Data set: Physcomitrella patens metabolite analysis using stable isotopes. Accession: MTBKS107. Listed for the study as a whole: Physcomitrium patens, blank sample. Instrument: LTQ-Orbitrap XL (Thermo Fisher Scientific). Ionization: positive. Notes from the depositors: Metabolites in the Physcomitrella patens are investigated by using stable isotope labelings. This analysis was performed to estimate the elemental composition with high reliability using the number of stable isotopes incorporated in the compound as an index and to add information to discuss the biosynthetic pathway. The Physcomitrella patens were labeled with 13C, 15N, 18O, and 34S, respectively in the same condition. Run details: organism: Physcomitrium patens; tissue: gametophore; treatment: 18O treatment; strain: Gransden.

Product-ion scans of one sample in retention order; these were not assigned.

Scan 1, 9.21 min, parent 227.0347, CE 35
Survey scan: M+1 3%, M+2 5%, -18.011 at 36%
M/Z,rel_int
209.0927,100
154.9659,41
185.9538,27
211.0966,10
206.2233,8
169.1278,6
113.9872,6
182.8716,6
214.7892,5
180.9866,4
171.1302,4
203.9363,3
195.2448,2
212.0511,2

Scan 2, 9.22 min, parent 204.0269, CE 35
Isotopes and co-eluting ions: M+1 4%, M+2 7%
M/Z,rel_int
163.0127,100
180.9642,29
185.9977,8
187.0750,6
130.0659,4
157.9581,3

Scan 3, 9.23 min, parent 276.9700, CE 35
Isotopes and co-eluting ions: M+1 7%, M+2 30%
M/Z,rel_int
204.9052,100
205.9271,14
235.9252,13
234.8712,7
258.9984,6
257.9557,3
171.1895,3
230.1320,3
190.0840,3
200.1152,2
202.8992,2
260.0899,2
236.9748,2
221.1858,2

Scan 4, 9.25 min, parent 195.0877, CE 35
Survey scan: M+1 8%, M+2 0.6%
M/Z,rel_int
139.0844,100
154.9579,84
138.1802,49
178.0613,16
179.1039,4
172.9081,3

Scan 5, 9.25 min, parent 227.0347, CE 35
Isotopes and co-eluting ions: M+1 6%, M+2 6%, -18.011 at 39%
M/Z,rel_int
209.0514,100
154.9847,44
186.0065,25
211.0129,10
210.2434,9
169.1398,8
191.1093,6
181.1255,6
214.7679,5
212.0830,4
185.0390,3
203.8634,3
207.1300,3
171.1213,3
167.0489,3
195.2447,3
179.1674,2

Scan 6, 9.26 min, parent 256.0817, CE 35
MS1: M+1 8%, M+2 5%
M/Z,rel_int
124.0321,100
237.9975,8
214.9548,3

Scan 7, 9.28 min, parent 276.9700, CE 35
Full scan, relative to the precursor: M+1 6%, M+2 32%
M/Z,rel_int
204.9384,100
235.9629,12
205.9323,11
234.9663,6
259.0459,4
229.9955,3
171.1455,3
190.0526,2
202.8739,2
258.1946,2
236.9973,2
200.1701,2

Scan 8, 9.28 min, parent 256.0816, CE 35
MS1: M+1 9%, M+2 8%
M/Z,rel_int
124.0358,100
238.0934,5

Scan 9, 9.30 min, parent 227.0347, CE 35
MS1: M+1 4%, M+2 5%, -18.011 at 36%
M/Z,rel_int
209.0066,100
154.9792,37
186.0522,28
211.0166,10
169.1882,9
214.8987,6
217.7742,5
191.1771,5
184.8619,5
210.0235,5
207.1050,4
206.1042,4
144.1492,3
199.1935,3
180.9638,3
114.0395,3
211.9231,3
183.1288,2
171.2046,2
195.1380,2

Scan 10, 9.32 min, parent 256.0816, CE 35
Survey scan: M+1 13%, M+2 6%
M/Z,rel_int
124.0183,100
237.1219,10
237.9880,8
125.1317,5
239.0950,3

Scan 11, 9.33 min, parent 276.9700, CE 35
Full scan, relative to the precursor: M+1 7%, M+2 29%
M/Z,rel_int
204.9445,100
235.8967,7
258.9842,4
202.8983,3
235.2667,3
148.0536,2

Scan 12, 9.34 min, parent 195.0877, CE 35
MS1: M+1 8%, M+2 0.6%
M/Z,rel_int
139.0943,100
154.9967,84
138.1134,36
178.0127,17
114.1415,3
111.0800,3
179.0486,3
152.1962,2

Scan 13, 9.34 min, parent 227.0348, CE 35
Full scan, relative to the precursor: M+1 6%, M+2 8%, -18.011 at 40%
M/Z,rel_int
209.0136,100
154.9997,45
185.9156,28
169.1693,12
211.0690,7
191.2334,6
180.9411,6
209.9781,5
195.1319,4
203.9160,3
199.0233,3
149.1892,2
214.8038,2
171.1842,2

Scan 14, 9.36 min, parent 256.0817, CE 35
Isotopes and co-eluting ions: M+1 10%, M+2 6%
M/Z,rel_int
124.0966,100
237.2730,8
238.0827,6
125.1076,5
239.1262,2

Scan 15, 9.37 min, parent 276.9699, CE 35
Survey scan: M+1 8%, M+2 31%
M/Z,rel_int
204.9319,100
235.9277,5
221.1316,4
259.0771,3
190.0416,2

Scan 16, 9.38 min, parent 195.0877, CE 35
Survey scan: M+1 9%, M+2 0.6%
M/Z,rel_int
139.0530,100
155.0367,60
138.1198,36
178.0481,18
172.9929,7
152.0712,4
179.1207,3
168.1203,2

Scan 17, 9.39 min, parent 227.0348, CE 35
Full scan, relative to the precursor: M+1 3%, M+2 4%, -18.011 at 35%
M/Z,rel_int
209.0423,100
155.0205,33
186.0725,25
191.1880,7
211.1942,7
210.0524,6
169.1301,5
206.2015,4
184.9571,4
181.0915,4
212.0708,3
199.1417,3
195.2064,2
188.8883,2

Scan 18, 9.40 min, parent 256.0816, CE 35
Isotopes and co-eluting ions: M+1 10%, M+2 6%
M/Z,rel_int
124.0319,100
237.0960,9
237.9947,6
125.0706,5
239.0601,2

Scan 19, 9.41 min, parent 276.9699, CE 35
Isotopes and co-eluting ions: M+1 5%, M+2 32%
M/Z,rel_int
204.9933,100
258.8621,4
190.0653,3
221.1690,3

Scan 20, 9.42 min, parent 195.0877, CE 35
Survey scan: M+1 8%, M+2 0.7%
M/Z,rel_int
139.0880,100
155.0007,82
178.0758,19
152.0617,4
172.9274,4
113.9951,3
179.0761,3
159.9818,2

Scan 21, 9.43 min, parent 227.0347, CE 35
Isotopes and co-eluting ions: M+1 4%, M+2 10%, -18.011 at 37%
M/Z,rel_int
209.0063,100
154.9980,38
185.9311,24
211.0911,15
206.1086,10
169.2000,9
227.0383,8
181.0767,7
199.0916,6
209.9659,5
191.1710,4
185.0895,4

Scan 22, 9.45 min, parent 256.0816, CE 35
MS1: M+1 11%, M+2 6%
M/Z,rel_int
124.0317,100
237.0484,8
125.0323,6
238.0287,6

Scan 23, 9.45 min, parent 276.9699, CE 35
M/Z,rel_int
204.9708,100
236.0583,9
259.0084,4
202.9882,4
221.2102,3
189.9735,3

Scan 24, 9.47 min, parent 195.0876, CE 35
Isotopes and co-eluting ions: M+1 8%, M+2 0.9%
M/Z,rel_int
139.1395,100
155.0424,79
138.1644,34
178.0280,25
114.1242,4
173.0604,4
179.2080,3
152.0630,3
115.9257,2

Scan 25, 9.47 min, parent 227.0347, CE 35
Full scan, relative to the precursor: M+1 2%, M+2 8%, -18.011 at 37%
M/Z,rel_int
208.9997,100
154.9369,40
186.0592,27
210.9977,12
169.1800,11
214.8696,5
209.9137,5
167.0240,4
212.0264,4
206.0498,3
135.0784,3
95.1220,3
199.2444,3
195.1146,3
180.9488,3
203.8938,3
183.1158,3

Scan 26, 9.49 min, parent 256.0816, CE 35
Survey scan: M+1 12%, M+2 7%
M/Z,rel_int
124.0242,100
237.1446,9
238.0394,8
125.0482,6

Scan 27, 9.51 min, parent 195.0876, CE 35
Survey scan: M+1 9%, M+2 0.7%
M/Z,rel_int
139.0696,100
155.0141,73
138.0772,28
178.0000,17
152.0173,4
168.1430,4
179.1911,4
173.0818,3
114.0631,2
150.1952,2

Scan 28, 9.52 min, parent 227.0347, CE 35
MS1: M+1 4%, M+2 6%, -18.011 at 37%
M/Z,rel_int
209.0611,100
154.9514,35
185.9895,23
169.2111,10
211.0383,7
195.1294,7
206.2493,5
181.1257,4
209.9593,4
206.9851,3
173.1061,3
217.9025,3
198.9869,2
204.2322,2
127.1599,2
171.0747,2
183.0984,2
167.0450,2

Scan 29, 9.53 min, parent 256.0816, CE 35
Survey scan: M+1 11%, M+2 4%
M/Z,rel_int
124.0697,100
237.1474,15
238.0263,10
125.1319,5
219.2196,3
239.0730,3
180.9251,2

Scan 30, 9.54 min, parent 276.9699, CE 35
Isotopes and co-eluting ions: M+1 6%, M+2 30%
M/Z,rel_int
204.9485,100
235.8235,13
259.0145,4
203.0315,3
190.0391,2
221.0741,2

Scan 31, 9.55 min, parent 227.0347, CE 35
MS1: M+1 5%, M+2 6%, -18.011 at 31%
M/Z,rel_int
209.0488,100
155.0063,35
185.9827,23
191.1606,13
211.1012,9
181.0514,7
169.1628,6
171.1404,4
210.1031,4
183.0535,3
205.8621,3
197.0653,3
217.8335,2
170.2071,2
199.2463,2
184.1831,2
167.1610,2

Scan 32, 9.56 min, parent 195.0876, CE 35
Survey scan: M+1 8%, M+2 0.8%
M/Z,rel_int
139.1490,100
154.9901,86
178.0200,17
179.1561,6
152.0285,4
173.0556,3
114.0289,3
168.1314,3
109.9227,2
100.0013,2

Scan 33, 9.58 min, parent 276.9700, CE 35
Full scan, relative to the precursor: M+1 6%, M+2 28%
M/Z,rel_int
204.8979,100
235.8885,11
205.9736,11
235.0029,6
259.0304,5
258.1610,4
190.0690,3
200.1003,3
236.9819,3
202.9962,3
229.8797,3
171.1424,2

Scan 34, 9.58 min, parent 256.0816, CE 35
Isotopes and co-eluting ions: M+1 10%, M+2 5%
M/Z,rel_int
124.0286,100
238.0170,7

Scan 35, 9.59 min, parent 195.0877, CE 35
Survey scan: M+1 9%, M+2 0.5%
M/Z,rel_int
139.1001,100
155.0352,88
138.1730,43
178.1299,19
172.9973,3
134.1442,3
168.1595,3
160.0691,3
89.0613,2

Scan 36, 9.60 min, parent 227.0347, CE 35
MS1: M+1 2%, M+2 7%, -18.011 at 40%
M/Z,rel_int
209.0327,100
155.0151,33
185.9281,25
169.1523,7
211.0590,6
191.1354,5
181.0362,5
195.1188,5
214.9817,4
121.1451,3
206.9859,2
210.0753,2

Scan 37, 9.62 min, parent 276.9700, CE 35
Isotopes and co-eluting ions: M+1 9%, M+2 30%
M/Z,rel_int
204.9079,100
205.9124,10
235.8900,9
235.1051,6
237.0234,3
257.9924,3
259.0379,3
189.9474,3
200.1302,2
229.9891,2
231.0296,2

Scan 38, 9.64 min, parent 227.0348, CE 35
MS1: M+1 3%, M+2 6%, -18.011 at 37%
M/Z,rel_int
209.0838,100
154.9799,43
186.0721,24
169.1716,10
181.0879,8
211.0181,6
209.8573,5
199.1316,4
183.1503,4
205.9185,3
194.9176,2
218.2004,2
163.1105,2
134.9101,2
215.0890,2
95.1298,2
212.1954,2
151.0943,2

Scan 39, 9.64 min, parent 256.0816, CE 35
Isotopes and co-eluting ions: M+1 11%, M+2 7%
M/Z,rel_int
124.1200,100
238.0142,16
215.0782,4
239.0156,3
211.2386,2

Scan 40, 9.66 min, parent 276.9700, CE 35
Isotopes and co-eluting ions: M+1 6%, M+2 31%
M/Z,rel_int
204.9078,100
205.8897,12
235.9486,11
235.0078,4
259.0390,4
258.0994,3
190.0132,3
202.7912,3
237.0474,2
229.8651,2
200.0800,2
